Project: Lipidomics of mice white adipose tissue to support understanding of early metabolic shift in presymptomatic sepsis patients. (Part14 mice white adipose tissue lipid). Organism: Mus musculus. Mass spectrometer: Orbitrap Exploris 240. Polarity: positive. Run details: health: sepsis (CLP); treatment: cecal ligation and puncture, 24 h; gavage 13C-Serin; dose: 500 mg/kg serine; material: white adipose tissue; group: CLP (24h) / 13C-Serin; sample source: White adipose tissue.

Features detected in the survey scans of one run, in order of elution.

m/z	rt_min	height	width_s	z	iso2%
1135.199	9.05	5.4e5	11	1	-
646.541	9.05	4.2e5	9	1	-
810.601	9.07	3.8e6	11	1	14
656.525	9.07	1.3e6	9	-	-
798.600	9.07	1.2e6	14	1	17
684.557	9.07	5.9e5	7	1	-
1073.235	9.07	4.8e5	13	-	-
762.476	9.07	4.0e5	10	1	-
797.618	9.07	3.6e5	7	-	-
830.462	9.07	3.2e5	7	-	-
673.553	9.08	3.4e5	11	-	-
768.492	9.08	2.8e5	11	1	-
982.312	9.11	1.3e6	9	1	86
1100.266	9.11	5.7e5	14	-	-
801.162	9.11	3.5e5	9	-	-
1045.204	9.12	2.3e6	14	-	-
891.212	9.12	2.3e6	9	1	71
928.249	9.12	2.1e6	9	1	28
714.250	9.12	1.4e6	9	1	50
968.297	9.12	5.3e5	9	1	77
909.227	9.12	4.7e5	9	-	-
931.197	9.12	3.1e5	8	1	80
802.162	9.12	3.0e5	9	1	-
947.179	9.12	2.8e5	8	1	82
954.281	9.13	1.3e6	9	1	72
910.221	9.13	6.1e5	11	1	66
1072.234	9.13	4.4e5	12	-	-
1074.228	9.13	3.6e5	13	-	-
908.238	9.13	3.0e5	9	-	-
1101.266	9.14	6.0e5	14	-	-
1044.204	9.15	2.1e6	14	-	-
1046.203	9.15	2.1e6	14	1	35
1102.265	9.18	5.7e5	14	1	42
754.538	9.19	8.0e5	10	1	-
818.523	9.23	2.9e5	11	-	-
768.553	9.23	2.8e5	11	1	24
772.525	9.24	4.5e5	13	1	15
756.551	9.25	1.3e6	11	1	-
860.616	9.25	2.7e5	11	1	-
490.426	9.29	1.1e6	9	-	-
546.488	9.29	1.0e6	9	-	-
473.399	9.29	6.5e5	7	1	-
532.473	9.30	4.7e5	9	1	-
654.457	9.30	3.6e5	9	-	-
674.572	9.30	3.1e5	11	-	-
594.244	9.31	1.2e6	9	1	31
518.457	9.31	7.5e5	9	1	-
547.492	9.32	4.6e5	8	-	-
379.014	9.32	4.3e5	4	-	-
491.429	9.32	3.6e5	9	1	-
894.186	9.33	7.2e5	8	-	-
660.557	9.33	6.8e5	9	1	15
837.616	9.33	4.4e5	23	1	-
950.248	9.33	3.0e5	9	1	77
770.606	9.34	1.4e6	13	1	-
1215.747	9.37	4.8e5	10	1	48
1194.818	9.40	8.2e5	10	1	34
657.508	9.43	3.0e5	11	-	-
760.238	9.44	5.8e5	13	1	62
561.449	9.45	7.3e5	10	1	-
556.494	9.45	5.5e5	11	1	-
577.423	9.46	5.0e5	11	1	-
776.560	9.46	2.9e5	14	1	22
792.553	9.46	2.7e5	9	1	-
834.219	9.47	1.4e6	11	-	-
1132.200	9.47	3.7e5	9	-	-
890.281	9.47	2.9e5	9	-	-
952.303	9.47	2.8e5	9	1	-
836.219	9.48	1.1e6	9	1	29
835.220	9.50	1.3e6	9	-	-
1104.170	9.53	1.5e6	12	-	-
1160.233	9.53	6.6e5	11	1	99
985.238	9.53	3.0e5	10	-	-
984.239	9.53	2.9e5	12	-	-
1105.170	9.54	1.9e6	10	1	61
710.572	9.55	1.3e6	10	1	13
724.588	9.55	5.6e5	8	1	-
799.603	9.55	3.2e5	14	-	-
986.236	9.55	3.0e5	8	1	-
782.567	9.56	3.5e6	10	1	-
687.496	9.56	2.2e6	10	1	14
954.282	9.56	2.1e6	11	-	-
703.470	9.56	1.9e6	10	1	20
876.341	9.56	1.4e6	9	-	-
742.196	9.56	1.0e6	8	1	36
957.280	9.56	9.7e5	10	-	-
845.291	9.56	6.8e5	8	-	-
844.537	9.56	6.5e5	12	-	-
1133.203	9.56	3.6e5	10	-	-
878.340	9.56	3.5e5	10	-	-
1075.289	9.56	2.7e5	10	-	-
741.195	9.57	1.1e6	8	-	-
865.266	9.57	8.0e5	8	1	43
969.298	9.57	7.8e5	10	1	-
299.062	9.57	7.4e5	10	1	-
859.305	9.57	6.7e5	9	-	-
839.210	9.57	5.3e5	9	-	-
399.770	9.57	3.2e5	8	-	-
1076.287	9.57	3.2e5	10	1	-
908.242	9.57	2.9e5	10	-	-
202.078	9.58	2.6e6	13	1	-
891.211	9.58	1.4e6	12	1	75
819.178	9.58	9.2e5	9	1	50
802.162	9.58	8.1e5	9	1	-
819.199	9.58	7.1e5	6	-	-
355.070	9.58	5.8e5	11	-	-
684.546	9.58	5.1e5	10	-	-
919.558	9.58	3.5e5	10	-	-
757.622	9.59	1.4e6	9	1	22
860.329	9.59	1.3e6	8	1	72
801.161	9.59	9.1e5	10	-	-
864.266	9.59	8.3e5	8	-	-
359.029	9.59	3.7e5	10	1	-
845.540	9.59	3.5e5	10	-	-
730.538	9.60	1.4e6	10	1	19
760.676	9.60	7.0e5	12	-	-
798.544	9.60	6.2e5	10	1	27
819.381	9.60	5.9e5	5	-	-
840.209	9.60	5.1e5	9	1	-
947.180	9.60	4.6e5	10	1	-
931.199	9.60	4.5e5	8	1	-
958.278	9.60	4.4e5	12	-	-
971.296	9.60	4.0e5	10	-	-
982.312	9.61	2.1e6	10	1	84
874.342	9.61	1.8e6	10	-	-
875.343	9.61	1.6e6	10	-	-
968.294	9.61	8.4e5	10	-	-
877.341	9.61	6.9e5	10	-	-
798.599	9.61	6.5e5	12	-	-
909.231	9.61	3.6e5	10	-	-
910.227	9.61	3.6e5	8	-	-
762.553	9.61	3.2e5	12	-	-
912.527	9.61	2.9e5	12	-	-
203.086	9.63	5.3e5	11	-	-
916.118	9.63	5.0e5	8	-	-
955.283	9.64	1.7e6	10	1	-
899.183	9.64	1.4e6	10	1	-
933.203	9.64	4.8e5	8	-	-
949.179	9.64	3.8e5	10	1	-
804.160	9.64	3.2e5	10	-	-
1044.203	9.65	9.9e5	14	1	110
620.526	9.65	5.7e5	10	-	-
783.637	9.66	4.1e5	12	-	-
936.305	9.66	3.6e5	10	-	-
937.305	9.67	3.8e5	8	1	48
1028.172	9.67	3.5e5	22	-	-
1000.268	9.68	1.1e6	8	1	89
1100.266	9.68	3.5e5	13	1	-
1029.172	9.69	4.3e5	21	1	55
658.540	9.72	5.5e5	11	1	-
663.496	9.76	2.8e5	12	-	-
560.502	9.78	2.8e6	10	1	10
611.609	9.78	2.8e6	9	1	11
1162.232	9.78	8.7e5	9	1	43
610.540	9.78	7.4e5	7	-	-
768.554	9.78	4.6e5	10	-	-
1151.940	9.78	3.7e5	7	-	-
632.525	9.79	5.6e5	16	-	-
311.258	9.79	3.1e5	10	-	-
726.543	9.80	1.1e6	16	1	-
1160.232	9.80	8.3e5	9	-	-
1132.202	9.80	7.0e5	7	1	82
1124.977	9.80	6.1e5	6	1	32
576.475	9.80	5.5e5	10	1	-
596.573	9.80	3.6e5	7	-	-
1161.233	9.81	9.7e5	8	-	-
790.560	9.81	4.0e5	10	-	-
653.453	9.81	2.9e5	14	1	-
1104.170	9.82	2.0e6	10	1	102
637.480	9.82	3.8e5	12	-	-
770.606	9.83	4.7e5	12	1	-
597.595	9.83	3.4e5	10	-	-
832.582	9.84	2.0e6	9	1	16
808.584	9.84	1.3e6	10	1	-
927.269	9.84	1.3e6	12	1	24
814.535	9.84	5.5e5	10	1	-
848.557	9.84	4.3e5	8	1	-
894.554	9.87	3.6e5	10	1	-
814.612	9.88	4.0e5	10	-	-
908.201	9.88	3.6e5	8	-	-
824.557	9.88	3.4e5	7	1	-
877.160	9.89	1.1e6	11	1	-
893.283	9.89	1.0e6	10	-	-
921.204	9.89	4.9e5	10	-	-
862.252	9.89	3.8e5	10	1	76
909.202	9.89	3.5e5	8	-	-
910.202	9.89	3.3e5	7	-	-
870.553	9.89	2.8e5	9	-	-
890.283	9.90	2.5e6	10	1	71
915.116	9.90	2.4e6	9	1	81
903.140	9.90	3.4e5	9	-	-
900.140	9.92	9.9e5	9	-	-
899.139	9.92	9.8e5	9	-	-
879.159	9.92	9.6e5	10	1	34
950.249	9.93	3.5e6	10	1	82
901.135	9.93	1.1e6	9	1	-
634.540	9.93	3.1e5	9	1	-
920.203	9.94	6.4e5	9	-	-
928.213	9.94	3.8e5	7	-	-
836.616	9.96	3.0e6	11	1	16
